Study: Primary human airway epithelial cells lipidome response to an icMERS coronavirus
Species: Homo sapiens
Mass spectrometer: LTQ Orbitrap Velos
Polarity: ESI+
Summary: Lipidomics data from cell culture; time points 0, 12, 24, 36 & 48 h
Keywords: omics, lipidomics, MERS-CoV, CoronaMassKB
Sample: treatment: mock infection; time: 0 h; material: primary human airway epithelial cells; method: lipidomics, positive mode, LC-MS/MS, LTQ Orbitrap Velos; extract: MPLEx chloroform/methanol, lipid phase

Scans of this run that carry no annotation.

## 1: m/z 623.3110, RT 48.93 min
MZ | Intensity
:--- | :---
267.1971 | 40
322.0111 | 23
371.0283 | 4
567.3819 | 12
604.7076 | 7
606.1694 | 100

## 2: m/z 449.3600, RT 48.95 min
MZ | Intensity
:--- | :---
85.0989 | 27
99.1044 | 24
141.0669 | 72
142.1272 | 67
143.1900 | 16
289.0848 | 42
290.1687 | 96
291.1483 | 100
307.2634 | 14
308.2675 | 41
309.2873 | 35
391.4305 | 9
413.4736 | 5
431.4403 | 48

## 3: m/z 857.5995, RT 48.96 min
MZ | Intensity
:--- | :---
283.0410 | 100
283.9604 | 3
481.3224 | 6
493.3838 | 3
495.4179 | 4
497.3210 | 6
519.4363 | 8
521.4236 | 5
575.6089 | 48
597.5587 | 95
598.5104 | 3
601.4587 | 3
615.6296 | 9
839.6665 | 14

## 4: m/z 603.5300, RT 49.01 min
MZ | Intensity
:--- | :---
247.2569 | 24
265.2052 | 100
266.3210 | 48
267.2525 | 19
319.3337 | 19
321.3353 | 41
322.3501 | 25
339.2388 | 36
340.3498 | 80
341.3054 | 75
529.6392 | 34
545.4552 | 37
585.5554 | 85
586.4011 | 32

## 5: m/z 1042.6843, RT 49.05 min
MZ | Intensity
:--- | :---
370.3129 | 2
538.5931 | 16
556.5673 | 100
557.3918 | 4
718.1510 | 5
718.7627 | 22
814.6354 | 2
880.0214 | 6
880.7684 | 45
924.6670 | 2
941.1516 | 4
957.7285 | 3
1006.7743 | 2
1024.8523 | 16

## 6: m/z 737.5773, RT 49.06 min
MZ | Intensity
:--- | :---
184.0174 | 100
184.8378 | 4
245.2185 | 3
339.2892 | 2
475.3817 | 18
583.6073 | 2
601.6997 | 3
719.6487 | 5

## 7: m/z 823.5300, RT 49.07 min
MZ | Intensity
:--- | :---
120.9663 | 100
339.2895 | 43
340.2931 | 49
341.2954 | 26
363.2903 | 28
364.2931 | 43
365.2975 | 30
386.2765 | 18
459.2481 | 22
460.2524 | 31
461.2552 | 20
483.2475 | 19
484.2523 | 41
485.2544 | 29

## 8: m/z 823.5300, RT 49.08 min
MZ | Intensity
:--- | :---
365.3759 | 10
457.3292 | 14
458.3123 | 24
459.3160 | 52
460.3250 | 64
461.3173 | 42
483.3256 | 54
484.3169 | 98
485.3159 | 100
486.3156 | 20
487.3059 | 19
651.7242 | 9
805.5828 | 41
823.5239 | 14

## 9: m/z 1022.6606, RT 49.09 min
MZ | Intensity
:--- | :---
367.3402 | 10
518.6684 | 73
531.0152 | 10
536.6014 | 46
656.3085 | 15
705.4935 | 12
738.8347 | 10
842.7660 | 13
860.8215 | 45
948.5565 | 10
964.5577 | 16
986.5812 | 11
1004.9199 | 100
1005.6757 | 18

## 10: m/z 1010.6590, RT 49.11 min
MZ | Intensity
:--- | :---
304.3522 | 8
506.5761 | 30
561.4663 | 8
608.2491 | 8
690.5662 | 13
697.5282 | 9
708.6967 | 9
748.3806 | 9
848.8885 | 20
903.2462 | 16
934.7972 | 18
939.5946 | 9
953.0369 | 13
992.7721 | 100

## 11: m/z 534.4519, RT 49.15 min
MZ | Intensity
:--- | :---
225.1395 | 7
398.3260 | 6
401.2961 | 6
423.3516 | 7
447.5032 | 16
469.7118 | 6
474.2756 | 13
479.3562 | 43
498.5252 | 12
509.9295 | 13
515.9926 | 15
516.7512 | 100
517.5713 | 46
525.7065 | 6

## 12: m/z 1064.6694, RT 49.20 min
MZ | Intensity
:--- | :---
902.7534 | 100
903.7572 | 62

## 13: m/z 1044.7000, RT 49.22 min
MZ | Intensity
:--- | :---
538.6394 | 5
540.7191 | 10
556.6988 | 30
557.6711 | 49
558.5966 | 49
718.5629 | 7
719.5706 | 14
720.7678 | 20
880.8610 | 7
881.8429 | 13
882.7190 | 100
883.7865 | 28
1018.5972 | 5
1026.8788 | 21

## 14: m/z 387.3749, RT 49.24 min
MZ | Intensity
:--- | :---
105.1030 | 17
249.2194 | 12
267.2341 | 100
329.3460 | 5
331.1559 | 5
369.2486 | 45
370.3267 | 6

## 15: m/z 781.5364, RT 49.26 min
MZ | Intensity
:--- | :---
339.3520 | 19
363.2538 | 24
365.3444 | 7
581.4476 | 4
595.5485 | 5
609.6211 | 8
627.5793 | 16
689.5417 | 16
707.6077 | 38
722.5630 | 8
723.6442 | 6
725.6116 | 17
763.5923 | 100
764.6591 | 4

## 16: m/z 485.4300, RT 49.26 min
MZ | Intensity
:--- | :---
94.8565 | 15
105.0695 | 16
106.9084 | 18
120.9660 | 45
127.9133 | 19
149.0589 | 26
177.9261 | 14
212.0598 | 15
247.9993 | 16
341.3972 | 15
348.2495 | 16
365.3069 | 100
466.5033 | 28

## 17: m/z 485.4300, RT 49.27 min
MZ | Intensity
:--- | :---
149.0952 | 9
359.2303 | 24
365.3728 | 36
367.3368 | 9
387.3083 | 61
388.3738 | 23
425.4060 | 21
439.4291 | 15
440.4530 | 16
450.5318 | 10
457.5040 | 9
466.8555 | 61
467.5172 | 100
468.4983 | 72

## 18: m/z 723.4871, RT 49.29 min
MZ | Intensity
:--- | :---
120.9656 | 2
133.0857 | 2
146.9819 | 15
184.0735 | 55
185.0770 | 6
518.4893 | 3
540.4760 | 100
647.4241 | 5
664.4684 | 47

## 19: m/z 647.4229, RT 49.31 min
MZ | Intensity
:--- | :---
479.2357 | 4
535.2983 | 29
591.3613 | 56
647.4243 | 100

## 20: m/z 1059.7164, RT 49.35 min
MZ | Intensity
:--- | :---
484.5130 | 45
499.0847 | 48
573.7878 | 50
712.2363 | 59
783.6411 | 100
949.5214 | 46
962.8611 | 56
973.5596 | 68
981.9630 | 45
999.5371 | 72
1014.9299 | 54
1015.6517 | 61
1041.9393 | 95
1043.5491 | 48

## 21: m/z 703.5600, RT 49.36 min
MZ | Intensity
:--- | :---
183.9955 | 100
185.0116 | 18
186.0284 | 5
685.6153 | 14
686.4343 | 2
703.5595 | 2

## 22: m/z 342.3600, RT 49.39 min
MZ | Intensity
:--- | :---
282.3767 | 100

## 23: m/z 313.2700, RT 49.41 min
MZ | Intensity
:--- | :---
67.0533 | 6
81.0590 | 17
85.1048 | 9
95.0228 | 25
109.0586 | 22
111.0976 | 5
123.1645 | 13
125.1433 | 7
137.1786 | 10
151.1257 | 6
165.1532 | 5
239.2163 | 100
257.2279 | 90
295.1897 | 18

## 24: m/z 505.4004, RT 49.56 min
MZ | Intensity
:--- | :---
100.1396 | 9
128.0370 | 8
194.2132 | 8
249.2795 | 12
261.1508 | 11
277.9516 | 9
281.2504 | 11
317.2626 | 10
343.1038 | 14
367.3055 | 10
385.2792 | 9
447.4963 | 12
473.5326 | 16
487.5251 | 100

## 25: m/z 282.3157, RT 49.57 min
MZ | Intensity
:--- | :---
81.1125 | 4
97.1214 | 4
111.1326 | 7
125.1685 | 5
149.1675 | 4
169.1638 | 3
184.2320 | 6
212.1815 | 4
223.2039 | 5
226.2667 | 8
240.2102 | 7
247.2843 | 47
264.1965 | 31
265.2702 | 100

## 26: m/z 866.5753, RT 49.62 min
MZ | Intensity
:--- | :---
287.0884 | 68
485.3019 | 46
489.3511 | 19
552.7089 | 36
553.6400 | 34
659.8295 | 23
681.7572 | 15
683.6567 | 21
735.7565 | 33
768.8351 | 22
807.7977 | 45
808.7920 | 19
848.8126 | 100
849.6831 | 43

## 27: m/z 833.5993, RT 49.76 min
MZ | Intensity
:--- | :---
184.0710 | 9
339.3839 | 9
355.1032 | 29
356.1124 | 22
469.2725 | 25
473.4563 | 12
481.3197 | 28
485.3701 | 14
495.3127 | 100
576.6661 | 11
648.6216 | 16
702.6614 | 11
815.6812 | 62
816.6985 | 10

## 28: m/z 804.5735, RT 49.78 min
MZ | Intensity
:--- | :---
183.9877 | 43
184.9308 | 7
397.4684 | 9
591.4943 | 15
605.6722 | 14
619.6256 | 34
674.6415 | 7
687.6478 | 8
717.5662 | 45
744.7014 | 23
746.6403 | 9
769.3086 | 13
786.7317 | 100
787.7560 | 47

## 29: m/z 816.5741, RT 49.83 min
MZ | Intensity
:--- | :---
184.1181 | 15
185.1427 | 3
458.2777 | 2
459.3347 | 3
476.5805 | 3
477.3947 | 12
478.3627 | 10
631.7238 | 100
632.5619 | 2
757.1777 | 4
798.8607 | 17
799.7428 | 8
816.5696 | 11

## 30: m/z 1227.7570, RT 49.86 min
MZ | Intensity
:--- | :---
463.9088 | 10
561.6011 | 13
563.3715 | 8
757.8002 | 26
765.9564 | 13
768.6658 | 8
889.5231 | 22
915.7894 | 27
926.1080 | 16
971.7616 | 17
984.9060 | 8
994.7576 | 8
1024.6384 | 11
1209.9717 | 100
